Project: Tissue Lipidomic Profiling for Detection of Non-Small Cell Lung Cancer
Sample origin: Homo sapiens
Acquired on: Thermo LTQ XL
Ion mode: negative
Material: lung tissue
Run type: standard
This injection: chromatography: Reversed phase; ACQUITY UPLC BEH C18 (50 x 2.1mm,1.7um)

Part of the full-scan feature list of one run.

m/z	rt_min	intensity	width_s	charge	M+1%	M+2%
233.102	4.96	1.1e4	12	-	-	-
173.009	4.98	2.5e4	37	-	-	-
176.045	4.98	1.8e4	43	-	-	-
452.922	4.98	1.4e4	19	-	-	-
252.088	4.98	1.2e4	11	-	-	-
138.055	4.98	1.1e4	14	-	-	-
200.020	4.98	1.1e4	5	-	-	-
225.112	5.00	1.5e4	180	-	-	-
207.015	5.02	1.6e4	27	-	-	-
199.025	5.02	1.5e4	9	-	-	-
695.465	5.02	1.5e4	26	-	-	-
249.149	5.02	1.4e4	20	-	-	-
165.054	5.02	1.4e4	11	-	-	-
266.039	5.02	1.3e4	10	-	-	-
298.957	5.02	1.2e4	13	-	-	-
143.035	5.04	2.1e4	18	-	-	-
136.002	5.04	1.8e4	23	-	-	-
217.047	5.04	1.6e4	7	-	-	-
157.870	5.04	1.4e4	13	-	-	-
228.798	5.06	1.9e4	101	-	-	-
520.909	5.06	1.4e4	29	-	-	-
392.930	5.06	1.3e4	8	-	-	-
700.480	5.06	1.2e4	8	-	-	-
186.066	5.06	1.2e4	8	-	-	-
217.835	5.06	1.1e4	11	-	-	-
697.481	5.06	9.9e3	14	-	-	-
671.465	5.08	2.4e4	86	-	-	-
222.877	5.08	2.2e4	20	-	-	-
165.029	5.08	1.7e4	35	-	-	-
198.040	5.08	1.3e4	14	-	-	-
582.509	5.08	1.3e4	27	-	-	-
216.879	5.08	1.3e4	8	-	-	-
112.039	5.08	1.2e4	18	-	-	-
414.911	5.10	1.3e4	32	-	-	-
250.144	5.10	1.2e4	27	-	-	-
119.000	5.10	1.2e4	17	-	-	-
648.913	5.10	1.1e4	8	-	-	-
180.004	5.12	2.0e4	70	-	-	-
209.046	5.12	1.5e4	33	-	-	-
308.934	5.12	1.4e4	10	-	-	-
255.160	5.12	1.3e4	10	-	-	-
471.982	5.12	1.2e4	16	-	-	-
177.054	5.12	9.7e3	10	-	-	-
186.013	5.14	1.5e4	61	-	-	-
136.890	5.14	1.5e4	15	-	-	-
230.020	5.14	1.4e4	36	-	-	-
176.034	5.14	1.4e4	26	-	-	-
223.036	5.14	1.3e4	14	-	-	-
789.547	5.14	1.2e4	17	-	-	-
187.133	5.16	1.6e4	250	-	-	-
215.091	5.16	1.4e4	17	-	-	-
188.100	5.18	1.6e4	48	-	-	-
223.097	5.18	1.3e4	17	-	-	-
188.886	5.20	1.9e4	105	-	-	-
356.919	5.20	1.3e4	30	-	-	-
138.859	5.22	1.8e4	12	-	-	-
217.988	5.22	1.8e4	30	-	-	-
127.896	5.22	1.8e4	76	-	-	-
178.864	5.22	1.6e4	10	-	-	-
180.981	5.22	1.6e4	12	-	-	-
222.027	5.22	1.4e4	29	-	-	-
199.133	5.22	1.3e4	14	-	-	-
216.004	5.22	1.2e4	19	-	-	-
167.835	5.22	1.1e4	11	-	-	-
240.015	5.24	2.0e4	202	-	-	-
125.872	5.24	1.9e4	20	-	-	-
163.998	5.24	1.8e4	107	-	-	-
257.175	5.24	1.6e4	126	-	-	-
138.055	5.24	1.3e4	20	-	-	-
338.994	5.24	1.2e4	12	-	-	-
172.014	5.26	1.7e4	160	-	-	-
218.970	5.26	1.5e4	29	-	-	-
179.020	5.26	1.4e4	43	-	-	-
311.201	5.26	1.3e4	12	-	-	-
156.065	5.26	1.2e4	20	-	-	-
252.994	5.26	1.2e4	24	-	-	-
223.036	5.26	1.2e4	8	-	-	-
139.997	5.28	1.6e4	43	-	-	-
217.026	5.28	1.5e4	49	-	-	-
114.018	5.28	1.5e4	23	-	-	-
191.034	5.28	1.3e4	7	-	-	-
133.003	5.28	1.2e4	10	-	-	-
168.019	5.28	1.2e4	10	-	-	-
184.949	5.28	1.1e4	24	-	-	-
252.844	5.30	1.7e4	41	-	-	-
206.020	5.30	1.7e4	23	-	-	-
169.833	5.30	1.2e4	20	-	-	-
209.081	5.32	2.0e4	14	-	-	-
124.039	5.32	1.4e4	16	-	-	-
114.988	5.32	1.3e4	27	-	-	-
221.117	5.32	1.0e4	12	-	-	-
225.149	5.32	9.9e3	10	-	-	-
211.097	5.34	1.8e4	63	-	-	-
174.001	5.34	1.2e4	7	-	-	-
180.007	5.36	2.2e4	200	-	-	-
249.149	5.36	1.4e4	10	-	-	-
219.983	5.36	1.2e4	13	-	-	-
204.999	5.36	1.1e4	10	-	-	-
143.035	5.38	2.2e4	18	-	-	-
189.029	5.38	1.8e4	138	-	-	-
